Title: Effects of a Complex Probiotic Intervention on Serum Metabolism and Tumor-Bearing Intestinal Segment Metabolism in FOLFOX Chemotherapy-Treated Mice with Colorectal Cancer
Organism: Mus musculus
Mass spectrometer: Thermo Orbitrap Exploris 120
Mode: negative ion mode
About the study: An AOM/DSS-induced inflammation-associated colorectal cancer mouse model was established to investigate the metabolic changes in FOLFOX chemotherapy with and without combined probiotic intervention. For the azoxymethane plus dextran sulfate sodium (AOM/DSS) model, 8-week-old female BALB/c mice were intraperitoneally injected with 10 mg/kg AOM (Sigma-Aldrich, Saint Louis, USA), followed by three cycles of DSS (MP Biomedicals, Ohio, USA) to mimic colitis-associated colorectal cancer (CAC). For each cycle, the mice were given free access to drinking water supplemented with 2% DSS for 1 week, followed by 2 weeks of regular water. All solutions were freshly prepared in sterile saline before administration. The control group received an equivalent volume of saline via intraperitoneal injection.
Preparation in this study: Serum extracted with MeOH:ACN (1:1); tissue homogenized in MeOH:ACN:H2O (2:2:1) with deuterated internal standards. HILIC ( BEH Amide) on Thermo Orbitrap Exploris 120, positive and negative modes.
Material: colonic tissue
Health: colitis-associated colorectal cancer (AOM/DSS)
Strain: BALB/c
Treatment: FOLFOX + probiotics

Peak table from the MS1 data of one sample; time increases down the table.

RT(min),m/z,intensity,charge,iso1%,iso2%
1.37,247.543,3.2e5,-,-,-
1.37,494.226,3.2e5,-,-,-
1.37,1008.510,3.1e5,-,-,-
1.37,96.969,3.0e5,-,-,-
1.37,704.293,2.9e5,-,-,-
1.37,650.320,2.4e5,-,-,-
1.37,1024.484,2.3e5,-,-,-
1.37,276.028,2.3e5,-,-,-
1.37,195.033,1.8e5,-,-,-
1.38,206.081,1.6e6,-,-,-
1.38,592.224,1.3e6,1,32,-
1.38,1027.555,1.3e6,1,53,-
1.38,289.617,1.1e6,2,35,-
1.38,112.985,1.0e6,-,-,-
1.38,137.986,1.0e6,-,-,-
1.38,1029.570,1.0e6,1,44,-
1.38,986.528,9.3e5,1,58,27
1.38,79.957,9.0e5,-,-,-
1.38,663.266,7.8e5,1,41,-
1.38,102.019,6.8e5,-,-,-
1.38,614.204,4.9e5,-,-,-
1.38,1049.538,3.0e5,-,-,-
1.38,193.071,2.9e5,-,-,-
1.38,546.176,2.4e5,-,-,-
1.38,1065.512,2.0e5,-,-,-
1.38,82.954,2.0e5,-,-,-
1.38,665.237,1.9e5,-,-,-
1.39,984.514,9.0e5,1,57,-
1.39,328.096,6.1e5,-,-,-
1.39,630.179,3.9e5,-,-,-
1.39,644.158,3.7e5,-,-,-
1.39,296.606,3.5e5,-,-,-
1.39,531.195,3.4e5,-,-,-
1.39,189.112,2.5e5,-,-,-
1.39,885.546,2.3e5,-,-,-
1.39,943.489,2.3e5,-,-,-
1.39,645.257,2.3e5,-,-,-
1.39,702.278,2.2e5,-,-,-
1.39,477.280,1.6e5,-,-,-
1.39,723.326,1.6e5,-,-,-
1.39,88.012,1.4e5,-,-,-
1.40,1025.542,7.7e5,1,58,-
1.40,597.244,6.5e5,-,-,-
1.40,438.193,5.9e5,1,31,-
1.40,572.192,3.8e5,-,-,-
1.40,156.004,3.6e5,-,-,-
1.40,1006.497,2.7e5,-,-,-
1.40,646.154,2.6e5,-,-,-
1.40,628.184,2.4e5,-,-,-
1.40,594.269,2.3e5,-,-,-
1.40,530.279,2.0e5,-,-,-
1.40,155.865,1.6e5,-,-,-
1.41,251.078,1.8e6,1,13,-
1.41,493.222,1.1e6,-,-,-
1.41,613.218,6.0e5,-,-,-
1.41,287.054,3.0e5,-,-,-
1.41,232.975,2.2e5,-,-,-
1.41,217.034,1.8e5,-,-,-
1.41,649.287,1.7e5,-,-,-
1.41,406.266,1.7e5,-,-,-
1.43,556.218,4.5e5,1,30,-
1.43,267.080,2.8e5,-,-,-
1.43,237.007,2.8e5,-,-,-
1.43,172.097,2.3e5,-,-,-
1.43,185.042,1.5e5,-,-,-
1.43,872.584,1.5e5,-,-,-
1.44,356.218,4.4e5,-,-,-
1.44,392.194,3.5e5,-,-,-
1.44,111.947,3.4e5,-,-,-
1.44,419.213,2.7e5,-,-,-
1.44,438.174,2.3e5,-,-,-
1.44,112.015,2.3e5,-,-,-
1.44,118.969,1.9e5,-,-,-
1.44,412.090,1.7e5,-,-,-
1.44,471.276,1.6e5,-,-,-
1.45,164.021,1.2e6,-,-,-
1.45,129.055,7.3e5,-,-,-
1.45,572.324,6.8e5,1,37,-
1.45,210.043,6.7e5,-,-,-
1.45,259.042,5.9e5,-,-,-
1.45,165.019,5.0e5,-,-,-
1.45,416.210,4.9e5,-,-,-
1.45,325.183,4.0e5,-,-,-
1.45,510.252,3.2e5,-,-,-
1.45,210.062,1.9e5,-,-,-
1.45,670.312,1.9e5,-,-,-
1.45,668.297,1.7e5,-,-,-
1.45,283.060,1.4e5,-,-,-
1.46,245.012,8.2e5,-,-,-
1.46,97.004,7.0e5,-,-,-
1.46,357.997,6.1e5,-,-,-
1.46,144.045,4.8e5,-,-,-
1.46,158.033,4.0e5,-,-,-
1.46,117.928,2.9e5,-,-,-
1.46,359.993,2.3e5,-,-,-
1.46,399.095,1.8e5,-,-,-
1.46,868.606,1.8e5,-,-,-
1.47,114.030,7.9e5,-,-,-
1.47,195.010,7.3e5,-,-,-
1.47,339.057,7.2e5,-,-,-
1.47,135.920,6.9e5,-,-,-
1.47,220.031,6.0e5,-,-,-
1.47,114.019,5.9e5,-,-,-
1.47,373.971,4.1e5,-,-,-
1.47,214.995,4.0e5,-,-,-
1.47,385.016,2.6e5,-,-,-
1.47,140.010,2.3e5,-,-,-
1.47,400.989,1.9e5,-,-,-
1.47,375.968,1.7e5,-,-,-
1.48,119.946,1.3e6,-,-,-
1.48,137.917,2.4e5,-,-,-
1.48,311.167,2.3e5,-,-,-
1.48,840.574,1.9e5,-,-,-
1.49,263.077,1.9e6,2,22,-
1.49,181.050,1.7e6,1,11,-
1.49,192.066,9.1e5,-,-,-
1.49,255.018,7.9e5,-,-,-
1.49,379.211,3.1e5,-,-,-
1.49,816.575,3.0e5,1,50,-
1.49,103.030,2.5e5,-,-,-
1.49,163.040,2.3e5,-,-,-
1.49,146.024,2.1e5,-,-,-
1.49,112.003,2.0e5,-,-,-
1.49,672.328,1.9e5,-,-,-
1.49,230.968,1.9e5,-,-,-
1.49,397.258,1.6e5,-,-,-
1.50,164.057,4.4e5,-,-,-
1.50,250.107,3.3e5,-,-,-
1.50,187.051,2.9e5,-,-,-
1.50,174.023,2.3e5,-,-,-
1.50,153.868,2.1e5,-,-,-
1.50,239.039,1.8e5,-,-,-
1.50,277.028,1.6e5,-,-,-
1.50,842.590,1.4e5,-,-,-
1.51,190.035,1.4e6,-,-,-
1.51,457.225,1.0e6,1,23,-
1.51,209.948,7.6e5,1,14,18
1.51,162.042,3.8e5,-,-,-
1.51,371.243,2.4e5,-,-,-
1.51,167.034,1.9e5,-,-,-
1.51,192.958,1.8e5,-,-,-
1.53,98.020,4.3e5,-,-,-
1.53,132.946,1.6e5,-,-,-
1.53,307.050,1.5e5,-,-,-
1.54,410.151,1.1e6,1,18,35
1.54,243.170,1.1e6,1,12,-
1.54,374.174,9.5e5,1,19,-
1.54,572.241,9.0e5,1,32,42
1.54,588.215,6.4e5,1,30,49
1.54,615.234,4.6e5,1,30,-
1.54,305.053,4.1e5,-,-,-
1.54,155.983,2.8e5,-,-,-
1.55,437.170,8.9e5,-,-,-
1.55,599.260,5.2e5,1,39,-
1.55,392.210,4.9e5,-,-,-
1.55,263.139,4.5e5,-,-,-
1.55,517.282,4.0e5,-,-,-
1.55,596.285,2.8e5,-,-,-
1.55,257.042,1.4e5,-,-,-
1.56,429.193,6.7e5,1,21,-
1.56,224.961,6.1e5,-,-,-
1.56,141.980,5.8e5,-,-,-
1.56,443.255,5.2e5,1,30,30
1.56,121.029,4.9e5,-,-,-
1.56,412.178,4.8e5,-,-,-
1.56,162.939,4.6e5,-,-,-
1.56,261.127,4.2e5,-,-,-
1.56,655.274,3.7e5,-,-,-
1.56,192.033,3.0e5,-,-,-
1.56,332.072,3.0e5,-,-,-
1.56,372.213,2.9e5,-,-,-
1.56,470.276,2.8e5,-,-,-
1.56,240.935,2.6e5,-,-,-
1.56,214.093,2.4e5,-,-,-
1.56,197.942,2.4e5,-,-,-
1.56,261.043,2.2e5,-,-,-
1.56,408.189,1.7e5,-,-,-
1.56,319.096,1.5e5,-,-,-
1.56,160.993,1.4e5,-,-,-
1.56,612.260,1.4e5,-,-,-
1.57,467.300,9.7e5,1,29,-
1.57,290.051,7.0e5,-,-,-
1.57,407.279,6.9e5,1,27,-
1.57,325.128,3.6e5,-,-,-
1.57,99.021,2.9e5,-,-,-
1.57,276.071,2.8e5,-,-,-
1.57,397.081,2.8e5,-,-,-
1.57,277.050,2.0e5,-,-,-
1.57,131.009,1.8e5,-,-,-
1.57,243.027,1.5e5,-,-,-
1.58,240.035,3.4e5,-,-,-
1.58,131.034,3.4e5,-,-,-
1.58,161.045,3.2e5,-,-,-
1.58,374.124,2.9e5,-,-,-
1.58,178.050,2.9e5,-,-,-
1.58,458.347,2.4e5,-,-,-
1.58,184.097,2.2e5,-,-,-
1.58,101.034,1.9e5,-,-,-
1.58,219.038,1.6e5,-,-,-
1.59,223.075,1.5e6,-,-,-
1.59,102.031,1.0e6,-,-,-
1.59,182.075,8.8e5,-,-,-
1.59,188.092,8.6e5,-,-,-
1.59,283.190,6.4e5,1,20,-
1.59,375.108,5.8e5,-,-,-
1.59,241.040,5.4e5,-,-,-
1.59,272.041,4.2e5,-,-,-
1.59,219.058,4.0e5,-,-,-
1.59,268.059,3.7e5,-,-,-
1.59,265.084,3.7e5,-,-,-
1.59,357.097,2.8e5,-,-,-
1.59,257.014,2.7e5,-,-,-
1.59,185.038,2.5e5,-,-,-
1.59,139.092,2.3e5,-,-,-
1.59,87.045,2.2e5,-,-,-
1.59,304.095,2.1e5,-,-,-
1.59,243.037,2.0e5,-,-,-
1.59,224.048,1.9e5,-,-,-
1.59,524.317,1.7e5,-,-,-
1.59,221.055,1.6e5,-,-,-
1.59,284.033,1.5e5,-,-,-
1.59,434.302,1.5e5,-,-,-
1.60,176.038,7.9e5,-,-,-
1.60,285.206,6.8e5,1,25,-
1.60,180.027,4.8e5,-,-,-
1.60,180.033,3.3e5,-,-,-
1.60,197.807,2.1e5,-,-,-
1.60,310.115,1.9e5,-,-,-
1.61,871.689,9.0e5,1,42,-
1.61,213.066,8.0e5,-,-,-
1.61,845.628,8.0e5,1,75,-
1.61,847.641,7.2e5,1,50,44
1.61,872.648,6.7e5,1,56,-
1.61,874.661,5.9e5,1,48,-
1.61,98.020,5.2e5,-,-,-
1.61,247.054,4.0e5,-,-,-
1.61,844.608,2.3e5,-,-,-
1.61,547.293,1.7e5,-,-,-
1.61,215.032,1.4e5,-,-,-
1.62,172.097,1.2e6,-,-,-
1.62,869.673,1.1e6,1,51,-
1.62,406.197,3.9e5,-,-,-
1.62,469.193,3.4e5,-,-,-
1.62,273.007,3.3e5,-,-,-
1.62,442.174,3.0e5,-,-,-
1.62,405.187,2.5e5,-,-,-
1.62,99.021,2.4e5,-,-,-
1.62,843.657,2.3e5,-,-,-
1.62,256.012,1.9e5,-,-,-
1.62,820.613,1.7e5,1,67,-
1.64,333.111,1.1e6,1,17,-
1.64,354.039,6.2e5,-,-,-
1.64,428.227,5.9e5,1,28,-
1.64,159.029,4.8e5,-,-,-
1.64,324.122,3.0e5,-,-,-
1.64,401.208,2.4e5,-,-,-
1.64,841.642,1.8e5,-,-,-
1.64,443.174,1.8e5,-,-,-
1.64,557.258,1.6e5,-,-,-
1.64,114.936,1.6e5,-,-,-
1.64,867.657,1.5e5,-,-,-
1.64,369.088,1.5e5,-,-,-
1.65,199.037,1.2e6,-,-,-
1.65,396.107,5.1e5,-,-,-
1.65,201.034,3.7e5,-,-,-
1.65,818.593,3.6e5,1,65,-
1.65,221.083,3.1e5,-,-,-
1.65,163.061,2.9e5,-,-,-
1.65,468.259,2.8e5,-,-,-
1.65,208.061,2.7e5,-,-,-
1.65,504.295,2.3e5,-,-,-
1.65,528.297,1.8e5,-,-,-
1.65,463.222,1.5e5,-,-,-
1.66,441.240,1.0e6,1,26,30
1.66,94.980,6.9e5,-,-,-
1.66,154.036,4.7e5,-,-,-
1.66,296.099,4.2e5,-,-,-
1.66,295.061,3.8e5,-,-,-
1.66,764.596,3.8e5,-,-,-
1.66,98.021,3.7e5,-,-,-
1.66,815.626,3.4e5,1,65,-
1.66,293.065,2.5e5,-,-,-
1.66,143.991,2.4e5,-,-,-
1.66,213.087,2.2e5,-,-,-
1.66,232.064,1.9e5,-,-,-
1.66,245.092,1.5e5,-,-,-
1.66,291.044,1.5e5,-,-,-
1.66,527.267,1.5e5,-,-,-
1.67,107.050,1.2e6,-,-,-
1.67,233.029,9.9e5,-,-,-
1.67,791.577,3.9e5,-,-,-
1.67,233.042,3.3e5,-,-,-
1.67,413.275,3.2e5,-,-,-
1.67,849.531,2.8e5,-,-,-
1.67,865.505,2.6e5,1,53,-
1.67,449.252,2.3e5,-,-,-
1.67,501.251,1.9e5,-,-,-
1.67,435.209,1.8e5,-,-,-
1.68,853.605,9.5e5,1,48,21
1.68,390.194,9.5e5,1,21,-
1.68,177.040,6.7e5,-,-,-
1.68,84.620,6.5e5,-,-,-
1.68,214.108,6.2e5,-,-,-
1.68,148.043,5.0e5,-,-,-
1.68,364.069,4.8e5,-,-,-
1.68,767.569,4.7e5,1,25,-
1.68,381.096,4.4e5,-,-,-
1.68,155.020,4.0e5,-,-,-
1.68,158.082,3.7e5,-,-,-
1.68,226.030,3.0e5,-,-,-
1.68,240.054,2.5e5,-,-,-
1.68,248.012,2.4e5,-,-,-
1.68,795.493,2.3e5,-,-,-
1.68,294.077,2.3e5,-,-,-
1.68,219.977,2.0e5,-,-,-
1.68,249.016,1.8e5,-,-,-
1.68,811.467,1.5e5,-,-,-
1.69,787.595,1.3e6,1,52,-
1.69,115.040,1.2e6,-,-,-
1.69,382.080,1.0e6,-,-,-
1.69,792.584,8.9e5,1,52,-
1.69,253.049,7.2e5,-,-,-
1.69,453.153,4.6e5,-,-,-
1.69,142.050,4.6e5,-,-,-
1.69,892.620,3.9e5,1,53,-
1.69,275.031,3.6e5,-,-,-
1.69,327.134,3.5e5,-,-,-
1.69,600.226,3.3e5,-,-,-
1.69,231.044,2.8e5,-,-,-
1.69,838.485,2.8e5,1,46,-
1.69,381.114,2.7e5,-,-,-
1.69,228.027,2.6e5,-,-,-
1.69,272.056,2.4e5,-,-,-
1.69,465.285,2.4e5,-,-,-
1.69,187.097,1.8e5,-,-,-
1.70,790.570,5.9e5,-,-,-
1.70,837.595,2.5e5,-,-,-
1.70,616.200,2.2e5,-,-,-
1.70,197.056,2.2e5,-,-,-
1.70,185.056,1.9e5,-,-,-
1.70,616.469,1.7e5,-,-,-
1.70,227.201,1.6e5,-,-,-
1.70,891.569,1.5e5,-,-,-
1.71,578.244,1.8e6,1,29,10
1.71,763.553,1.5e6,-,-,-
1.71,639.901,1.3e6,2,68,-
1.71,800.589,1.2e6,1,48,14
1.71,289.617,9.1e5,2,35,-
1.71,83.025,7.6e5,-,-,-
1.71,203.022,4.2e5,-,-,-
1.71,822.511,3.9e5,1,46,33
1.71,775.595,3.3e5,1,42,-
1.71,366.134,3.3e5,-,-,-
1.71,81.949,3.1e5,-,-,-
1.71,97.040,2.2e5,-,-,-
1.71,154.050,2.0e5,-,-,-
1.71,305.123,1.9e5,-,-,-
1.71,404.185,1.8e5,-,-,-
1.72,84.620,1.2e6,-,-,-
1.72,803.589,8.3e5,1,55,-
1.72,735.519,7.9e5,1,54,-
1.72,762.540,7.4e5,-,-,-
1.72,144.030,7.4e5,-,-,-
1.72,361.124,7.2e5,-,-,-
1.72,805.600,7.0e5,1,45,60
1.72,843.583,6.5e5,1,50,-
1.72,88.004,6.4e5,-,-,-
1.72,216.123,6.1e5,-,-,-
1.72,84.732,5.0e5,-,-,-
1.72,289.067,5.0e5,-,-,-
1.72,859.556,4.6e5,1,41,-
1.72,687.544,4.1e5,1,58,-
1.72,518.359,3.5e5,-,-,-
1.72,875.574,2.9e5,1,57,-
1.72,84.951,2.8e5,-,-,-
1.72,991.182,2.1e5,2,116,-
1.72,846.559,2.1e5,-,-,-
1.72,835.510,1.9e5,-,-,-
1.72,786.575,1.7e5,-,-,-
1.73,229.155,1.9e6,-,-,-
1.73,155.001,1.2e6,-,-,-
1.73,146.028,9.8e5,-,-,-
1.73,80.965,7.7e5,-,-,-
1.73,110.975,4.3e5,-,-,-
1.73,142.025,4.2e5,-,-,-
1.73,138.055,3.7e5,-,-,-
1.73,374.075,2.8e5,-,-,-
1.73,428.158,1.8e5,-,-,-
1.73,113.024,1.8e5,-,-,-
1.73,236.991,1.5e5,-,-,-
1.73,566.379,1.4e5,-,-,-
1.75,979.630,1.6e6,1,58,22
1.75,747.563,8.5e5,1,44,-
1.75,492.344,6.3e5,1,35,-
1.75,392.181,5.5e5,-,-,-
1.75,162.023,1.7e5,-,-,-
1.75,468.303,1.7e5,-,-,-
1.75,101.028,1.7e5,-,-,-
1.75,158.988,1.5e5,-,-,-
1.76,555.135,1.2e6,1,25,-
